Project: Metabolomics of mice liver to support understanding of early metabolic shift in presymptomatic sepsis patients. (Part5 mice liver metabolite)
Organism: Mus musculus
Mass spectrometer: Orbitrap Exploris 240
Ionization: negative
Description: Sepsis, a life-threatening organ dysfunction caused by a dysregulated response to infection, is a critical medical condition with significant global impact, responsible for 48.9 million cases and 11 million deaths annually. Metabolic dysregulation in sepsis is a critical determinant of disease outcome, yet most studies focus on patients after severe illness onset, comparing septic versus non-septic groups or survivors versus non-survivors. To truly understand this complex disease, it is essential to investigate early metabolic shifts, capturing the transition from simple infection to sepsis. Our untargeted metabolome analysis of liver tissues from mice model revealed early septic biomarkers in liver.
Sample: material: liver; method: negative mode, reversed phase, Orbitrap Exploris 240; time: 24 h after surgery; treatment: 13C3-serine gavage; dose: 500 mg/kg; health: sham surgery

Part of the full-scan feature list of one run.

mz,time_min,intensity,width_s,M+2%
256.911,2.12,5.7e4,7,-
262.087,2.12,5.4e4,3,-
189.957,2.12,5.1e4,7,-
225.915,2.12,4.6e4,7,-
223.918,2.13,1.7e5,8,-
259.910,2.13,5.6e4,7,-
422.896,2.13,5.2e4,4,-
379.877,2.14,7.0e4,6,-
369.848,2.14,5.0e4,6,-
244.130,2.16,2.7e5,4,-
228.099,2.17,6.1e4,4,-
317.937,2.17,4.6e4,7,-
256.955,2.18,6.7e4,25,-
133.907,2.18,5.8e4,4,-
128.878,2.18,4.9e4,8,-
102.949,2.19,2.4e5,6,-
341.984,2.20,1.9e5,4,58
352.013,2.20,1.4e5,4,27
362.042,2.20,9.4e4,4,-
257.819,2.20,7.8e4,65,-
173.093,2.20,7.6e4,4,-
123.902,2.22,1.1e5,6,-
201.957,2.28,5.7e4,5,-
102.949,2.29,2.6e5,10,-
123.902,2.32,1.7e5,16,-
122.894,2.32,5.3e4,29,-
148.044,2.33,3.4e5,4,-
272.909,2.33,2.9e5,3,-
282.937,2.33,2.6e5,3,-
360.953,2.33,2.1e5,4,-
451.905,2.33,2.1e5,3,-
348.859,2.33,2.0e5,16,-
274.906,2.33,1.8e5,4,-
293.975,2.33,1.7e5,4,-
248.976,2.33,1.3e5,4,-
308.885,2.33,1.3e5,4,-
310.882,2.33,1.1e5,4,-
148.879,2.33,1.1e5,121,-
232.931,2.33,1.1e5,5,-
350.925,2.33,1.0e5,4,-
